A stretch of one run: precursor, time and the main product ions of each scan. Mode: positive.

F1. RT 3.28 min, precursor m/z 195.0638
69.0023 ... 37, 83.0197 ... 98, 98.0230 ... 44, 110.0362 ... 292
123.0092 ... 217, 124.0788 ... 57, 138.0353 ... 1000, 139.0384 ... 48
154.0442 ... 73, 195.0638 ... 295

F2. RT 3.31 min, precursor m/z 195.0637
83.0205 ... 57, 98.0221 ... 40, 110.0359 ... 283, 123.0098 ... 188
132.9266 ... 46, 138.0352 ... 1000, 139.0373 ... 61, 150.9396 ... 55
154.0437 ... 64, 195.0627 ... 290

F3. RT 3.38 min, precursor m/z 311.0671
92.0112 ... 236, 108.0090 ... 450, 154.0326 ... 144, 155.0402 ... 69
155.9829 ... 284, 156.0483 ... 1000, 173.0326 ... 91, 218.0022 ... 72
245.0822 ... 80, 311.0643 ... 90

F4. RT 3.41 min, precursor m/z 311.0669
92.0100 ... 189, 98.9386 ... 122, 108.0091 ... 468, 154.0324 ... 149
155.0391 ... 115, 155.9825 ... 321, 156.0486 ... 1000, 238.0664 ... 127
245.0853 ... 162, 311.0670 ... 157

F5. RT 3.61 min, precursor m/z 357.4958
168.0489 ... 179, 229.0497 ... 176, 243.0691 ... 363, 244.0762 ... 361
257.0863 ... 388, 259.1010 ... 784, 260.1037 ... 138, 274.9583 ... 152
292.9701 ... 223, 305.0559 ... 1000

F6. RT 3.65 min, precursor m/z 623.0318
331.9416 ... 141, 393.9615 ... 253, 413.9691 ... 167, 415.9652 ... 147
455.9818 ... 216, 475.9894 ... 237, 477.9846 ... 401, 540.0036 ... 1000
558.0145 ... 330, 623.0316 ... 854

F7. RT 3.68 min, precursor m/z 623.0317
331.9418 ... 139, 393.9618 ... 252, 413.9682 ... 159, 415.9647 ... 151
455.9816 ... 211, 475.9889 ... 231, 477.9841 ... 405, 540.0032 ... 1000
558.0143 ... 339, 623.0310 ... 896

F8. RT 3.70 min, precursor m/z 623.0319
331.9412 ... 157, 393.9613 ... 269, 413.9690 ... 173, 415.9642 ... 151
455.9808 ... 214, 475.9883 ... 254, 477.9843 ... 416, 540.0029 ... 1000
558.0144 ... 317, 623.0317 ... 861

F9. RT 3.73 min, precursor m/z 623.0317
331.9412 ... 151, 393.9622 ... 259, 413.9690 ... 159, 415.9644 ... 143
455.9812 ... 221, 475.9885 ... 253, 477.9845 ... 401, 540.0035 ... 1000
558.0147 ... 339, 623.0314 ... 849

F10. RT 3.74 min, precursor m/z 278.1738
91.0156 ... 400, 105.0337 ... 441, 117.0358 ... 542, 155.0568 ... 380
179.0595 ... 341, 191.0610 ... 1000, 205.0780 ... 533, 218.0873 ... 687
233.1122 ... 840, 278.1738 ... 360

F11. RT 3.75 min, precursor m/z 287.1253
91.0143 ... 40, 92.0113 ... 40, 98.9441 ... 37, 105.0329 ... 50
108.0086 ... 43, 110.0354 ... 120, 147.0878 ... 108, 174.9889 ... 1000
175.9920 ... 51, 193.0042 ... 70

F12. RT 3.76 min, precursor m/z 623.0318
331.9419 ... 138, 393.9622 ... 246, 413.9692 ... 162, 415.9647 ... 138
455.9821 ... 200, 475.9888 ... 242, 477.9840 ... 378, 540.0036 ... 1000
558.0147 ... 351, 623.0314 ... 893

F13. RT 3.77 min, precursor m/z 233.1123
91.0157 ... 432, 105.0338 ... 340, 178.0521 ... 425, 191.0609 ... 911
203.0623 ... 946, 204.0697 ... 714, 205.0775 ... 523, 217.0792 ... 477
218.0870 ... 1000, 233.1118 ... 566

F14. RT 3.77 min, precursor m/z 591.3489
91.0156 ... 22, 105.0336 ... 28, 117.0355 ... 35, 155.0562 ... 12
191.0602 ... 29, 233.1123 ... 184, 234.1163 ... 37, 278.1740 ... 1000
279.1770 ... 249, 280.1803 ... 28

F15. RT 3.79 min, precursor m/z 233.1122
91.0155 ... 400, 105.0336 ... 300, 178.0521 ... 344, 191.0613 ... 792
203.0625 ... 972, 204.0694 ... 652, 205.0778 ... 527, 217.0792 ... 457
218.0873 ... 1000, 233.1121 ... 491

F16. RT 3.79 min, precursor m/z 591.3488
91.0151 ... 24, 105.0339 ... 31, 117.0356 ... 31, 155.0563 ... 16
191.0610 ... 32, 233.1124 ... 200, 234.1159 ... 47, 278.1739 ... 1000
279.1773 ... 229, 280.1800 ... 20

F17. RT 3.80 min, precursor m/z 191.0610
91.0150 ... 20, 110.0356 ... 19, 115.0194 ... 35, 138.0347 ... 87
152.0336 ... 40, 165.0428 ... 486, 166.0459 ... 31, 178.0514 ... 77
189.0451 ... 735, 191.0610 ... 1000

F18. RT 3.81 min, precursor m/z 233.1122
91.0156 ... 432, 105.0340 ... 312, 117.0353 ... 320, 191.0609 ... 820
203.0624 ... 989, 204.0699 ... 670, 205.0776 ... 565, 217.0795 ... 524
218.0872 ... 1000, 233.1121 ... 506

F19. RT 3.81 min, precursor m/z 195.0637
83.0206 ... 62, 98.0221 ... 35, 109.0047 ... 44, 110.0358 ... 265
123.0093 ... 171, 138.0350 ... 1000, 139.0367 ... 34, 154.0448 ... 47
178.0517 ... 51, 195.0635 ... 238

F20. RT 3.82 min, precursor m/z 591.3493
91.0151 ... 20, 105.0331 ... 27, 117.0359 ... 34, 191.0603 ... 30
205.0779 ... 13, 233.1120 ... 210, 234.1160 ... 40, 278.1740 ... 1000
279.1776 ... 250, 280.1811 ... 22

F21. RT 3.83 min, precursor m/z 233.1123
91.0158 ... 349, 117.0358 ... 295, 178.0516 ... 356, 191.0604 ... 761
203.0623 ... 984, 204.0694 ... 559, 205.0777 ... 443, 217.0786 ... 422
218.0871 ... 1000, 233.1118 ... 485

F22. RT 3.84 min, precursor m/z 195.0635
70.0218 ... 33, 83.0201 ... 73, 98.0217 ... 57, 109.0042 ... 62
110.0359 ... 290, 123.0093 ... 170, 138.0353 ... 1000, 139.0379 ... 66
154.0448 ... 60, 195.0635 ... 279

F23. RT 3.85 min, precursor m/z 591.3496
91.0153 ... 25, 105.0336 ... 30, 117.0354 ... 30, 155.0572 ... 20
191.0596 ... 26, 233.1126 ... 178, 234.1155 ... 40, 278.1740 ... 1000
279.1772 ... 238, 280.1815 ... 18

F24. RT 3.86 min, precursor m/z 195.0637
70.0224 ... 29, 83.0195 ... 53, 109.0039 ... 51, 110.0358 ... 300
123.0095 ... 160, 124.0795 ... 24, 138.0350 ... 1000, 139.0387 ... 79
154.0440 ... 45, 195.0639 ... 274

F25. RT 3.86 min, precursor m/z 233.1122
91.0156 ... 516, 117.0356 ... 272, 178.0513 ... 347, 191.0612 ... 709
203.0622 ... 938, 204.0695 ... 642, 205.0768 ... 450, 217.0787 ... 406
218.0871 ... 1000, 233.1117 ... 476

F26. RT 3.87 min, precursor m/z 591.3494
91.0154 ... 15, 105.0339 ... 20, 117.0364 ... 36, 155.0564 ... 17
191.0593 ... 24, 233.1125 ... 188, 234.1165 ... 35, 278.1736 ... 1000
279.1771 ... 236, 280.1791 ... 21

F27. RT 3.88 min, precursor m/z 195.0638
70.0217 ... 31, 83.0206 ... 90, 109.0043 ... 53, 110.0360 ... 277
123.0093 ... 184, 138.0352 ... 1000, 139.0376 ... 55, 150.9399 ... 40
154.0431 ... 40, 195.0640 ... 236

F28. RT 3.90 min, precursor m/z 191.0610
83.0199 ... 62, 98.9385 ... 50, 110.0348 ... 132, 116.9532 ... 46
123.0097 ... 84, 138.0347 ... 254, 165.0426 ... 309, 178.0525 ... 97
189.0451 ... 563, 191.0611 ... 1000

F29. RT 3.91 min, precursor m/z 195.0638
70.0208 ... 35, 83.0202 ... 99, 98.0230 ... 46, 109.0041 ... 40
110.0360 ... 266, 123.0097 ... 227, 138.0352 ... 1000, 139.0382 ... 30
154.0457 ... 49, 195.0631 ... 301

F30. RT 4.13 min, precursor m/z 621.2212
322.0919 ... 1000, 323.0955 ... 207, 393.9619 ... 55, 413.9692 ... 38
415.9645 ... 32, 455.9816 ... 49, 475.9881 ... 55, 477.9843 ... 89
540.0030 ... 239, 558.0145 ... 75

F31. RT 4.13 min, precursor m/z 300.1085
184.0870 ... 101, 185.0897 ... 12, 212.0849 ... 175, 213.0881 ... 28
240.0826 ... 12, 268.0797 ... 1000, 269.0832 ... 129, 270.0862 ... 17
286.0918 ... 76, 287.0956 ... 10

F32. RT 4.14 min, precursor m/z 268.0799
156.0526 ... 47, 167.0468 ... 16, 182.0717 ... 22, 184.0868 ... 1000
185.0905 ... 94, 196.0877 ... 19, 212.0845 ... 675, 213.0891 ... 103
240.0813 ... 23, 268.0794 ... 973

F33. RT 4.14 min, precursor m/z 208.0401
70.9357 ... 191, 86.0566 ... 342, 98.0223 ... 352, 114.0586 ... 164
138.0970 ... 532, 146.0363 ... 151, 154.0441 ... 311, 155.1262 ... 204
183.1278 ... 389, 184.0858 ... 1000

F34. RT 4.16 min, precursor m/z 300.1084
184.0870 ... 99, 185.0905 ... 13, 212.0851 ... 182, 213.0880 ... 22
240.0824 ... 12, 268.0795 ... 1000, 269.0828 ... 126, 270.0860 ... 20
286.0914 ... 72

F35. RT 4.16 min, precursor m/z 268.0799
130.0337 ... 13, 156.0523 ... 24, 183.0773 ... 13, 184.0870 ... 867
185.0907 ... 108, 196.0882 ... 28, 212.0845 ... 562, 213.0896 ... 59
240.0824 ... 26, 268.0795 ... 1000

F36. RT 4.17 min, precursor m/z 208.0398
70.0219 ... 670, 72.0023 ... 513, 98.0220 ... 786, 114.0564 ... 282
138.0954 ... 1000, 150.0346 ... 436, 154.0467 ... 691, 155.1255 ... 442
183.1205 ... 792, 184.0876 ... 670

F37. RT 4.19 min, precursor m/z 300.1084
184.0871 ... 100, 185.0909 ... 18, 212.0853 ... 181, 213.0883 ... 24
240.0816 ... 14, 268.0794 ... 1000, 269.0828 ... 130, 270.0860 ... 19
286.0908 ... 77, 287.0954 ... 11

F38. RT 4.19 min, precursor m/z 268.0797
156.0531 ... 51, 168.0507 ... 28, 169.0589 ... 19, 184.0874 ... 920
185.0916 ... 78, 196.0884 ... 18, 212.0849 ... 709, 213.0875 ... 104
229.0303 ... 18, 268.0796 ... 1000

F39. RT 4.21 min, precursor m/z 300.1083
98.9377 ... 54, 116.9507 ... 20, 184.0876 ... 94, 212.0841 ... 173
213.0887 ... 32, 268.0800 ... 1000, 269.0829 ... 141, 270.0855 ... 19
286.0912 ... 49, 292.9674 ... 17

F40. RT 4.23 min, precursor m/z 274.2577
88.0371 ... 87, 91.0151 ... 129, 105.0337 ... 121, 117.0355 ... 131
191.0607 ... 192, 205.0783 ... 104, 218.0871 ... 124, 233.1110 ... 123
256.2460 ... 209, 274.2571 ... 1000

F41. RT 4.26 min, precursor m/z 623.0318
331.9412 ... 129, 393.9622 ... 257, 413.9691 ... 156, 415.9643 ... 146
455.9815 ... 208, 475.9885 ... 233, 477.9836 ... 356, 540.0027 ... 1000
558.0145 ... 323, 623.0313 ... 826

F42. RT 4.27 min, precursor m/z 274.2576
88.0366 ... 101, 91.0156 ... 48, 105.0341 ... 58, 106.0502 ... 73
117.0361 ... 63, 191.0617 ... 132, 218.0866 ... 51, 230.2267 ... 54
256.2451 ... 205, 274.2574 ... 1000

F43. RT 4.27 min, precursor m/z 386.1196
108.0091 ... 83, 121.0689 ... 53, 155.9829 ... 62, 157.0168 ... 64
215.0666 ... 65, 229.0884 ... 1000, 230.0956 ... 387, 231.1014 ... 308
293.0546 ... 51, 386.1185 ... 302

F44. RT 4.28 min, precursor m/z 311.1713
111.0086 ... 105, 125.0266 ... 44, 153.0252 ... 267, 163.0828 ... 39
181.0248 ... 44, 181.0977 ... 71, 191.0820 ... 171, 209.0945 ... 1000
210.0988 ... 108, 237.0922 ... 141

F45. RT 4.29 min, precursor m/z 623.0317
331.9412 ... 131, 393.9619 ... 255, 413.9689 ... 166, 415.9652 ... 141
455.9818 ... 215, 475.9884 ... 235, 477.9842 ... 402, 540.0031 ... 1000
558.0140 ... 334, 623.0312 ... 880

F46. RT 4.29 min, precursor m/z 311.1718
111.0086 ... 117, 125.0273 ... 35, 135.0124 ... 43, 153.0256 ... 243
163.0833 ... 57, 181.0973 ... 93, 191.0829 ... 134, 209.0947 ... 1000
210.0982 ... 95, 237.0925 ... 127

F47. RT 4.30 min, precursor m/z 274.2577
88.0365 ... 103, 91.0154 ... 68, 105.0339 ... 74, 106.0509 ... 95
117.0359 ... 161, 191.0609 ... 175, 218.0896 ... 106, 233.1124 ... 85
256.2451 ... 234, 274.2578 ... 1000

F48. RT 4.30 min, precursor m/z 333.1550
98.9383 ... 77, 107.0489 ... 48, 129.0703 ... 61, 272.0820 ... 49
277.0862 ... 206, 331.1955 ... 53, 333.1530 ... 1000

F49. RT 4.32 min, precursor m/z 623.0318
331.9413 ... 151, 393.9620 ... 264, 413.9693 ... 161, 415.9645 ... 141
455.9817 ... 213, 475.9893 ... 248, 477.9842 ... 404, 540.0037 ... 1000
558.0150 ... 334, 623.0311 ... 878

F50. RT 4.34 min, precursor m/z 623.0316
331.9417 ... 143, 393.9617 ... 250, 413.9688 ... 167, 415.9645 ... 150
455.9815 ... 230, 475.9889 ... 243, 477.9846 ... 384, 540.0031 ... 1000
558.0146 ... 357, 623.0312 ... 843

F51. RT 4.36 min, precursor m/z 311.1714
98.9387 ... 12, 184.0875 ... 92, 185.0911 ... 11, 212.0850 ... 142
213.0897 ... 15, 240.0824 ... 11, 268.0797 ... 1000, 269.0836 ... 121
286.0909 ... 71, 287.0951 ... 10

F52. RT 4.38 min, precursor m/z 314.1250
184.0870 ... 68, 185.0906 ... 11, 212.0850 ... 140, 213.0883 ... 21
240.0826 ... 11, 268.0799 ... 1000, 269.0831 ... 160, 270.0860 ... 21
286.0917 ... 63

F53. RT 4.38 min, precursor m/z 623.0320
331.9406 ... 131, 393.9617 ... 239, 413.9688 ... 159, 415.9653 ... 142
455.9815 ... 220, 475.9893 ... 232, 477.9841 ... 387, 540.0032 ... 1000
558.0143 ... 318, 623.0314 ... 837

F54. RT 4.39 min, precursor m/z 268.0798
156.0524 ... 36, 168.0535 ... 13, 183.0789 ... 9, 184.0870 ... 893
185.0904 ... 97, 196.0883 ... 30, 212.0849 ... 644, 213.0883 ... 67
240.0827 ... 24, 268.0796 ... 1000

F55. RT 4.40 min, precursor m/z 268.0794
156.0524 ... 45, 168.0543 ... 14, 184.0870 ... 1000, 185.0905 ... 111
186.0934 ... 10, 196.0883 ... 34, 212.0849 ... 674, 213.0881 ... 72
240.0825 ... 22, 268.0797 ... 942

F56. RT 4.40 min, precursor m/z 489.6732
268.0799 ... 122, 314.0725 ... 141, 319.0841 ... 75, 328.0892 ... 352
329.0913 ... 42, 333.1004 ... 283, 342.1053 ... 1000, 343.1084 ... 113
388.0973 ... 36, 489.6729 ... 87

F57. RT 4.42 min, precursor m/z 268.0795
156.0527 ... 38, 168.0529 ... 16, 183.0789 ... 12, 184.0872 ... 964
185.0904 ... 107, 196.0881 ... 32, 212.0849 ... 677, 213.0880 ... 67
240.0818 ... 24, 268.0798 ... 1000

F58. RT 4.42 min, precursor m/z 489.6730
268.0800 ... 119, 314.0727 ... 145, 319.0840 ... 64, 328.0888 ... 345
333.0999 ... 252, 334.0992 ... 35, 342.1054 ... 1000, 343.1081 ... 110
388.0972 ... 36, 489.6725 ... 83

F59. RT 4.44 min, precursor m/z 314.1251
184.0871 ... 72, 185.0906 ... 11, 212.0850 ... 145, 213.0886 ... 21
240.0823 ... 12, 268.0799 ... 1000, 269.0831 ... 146, 270.0863 ... 20
286.0918 ... 59

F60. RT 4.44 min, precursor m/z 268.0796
156.0525 ... 38, 168.0535 ... 14, 184.0870 ... 950, 185.0905 ... 110
196.0880 ... 31, 212.0848 ... 676, 213.0880 ... 75, 240.0820 ... 21
268.0796 ... 1000

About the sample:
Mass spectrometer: impact HD
Preparation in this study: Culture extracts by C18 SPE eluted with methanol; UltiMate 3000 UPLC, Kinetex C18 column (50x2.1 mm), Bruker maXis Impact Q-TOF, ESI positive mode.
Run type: pooled QC
Study: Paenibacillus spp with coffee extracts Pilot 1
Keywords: Paenibacillus, Coffee
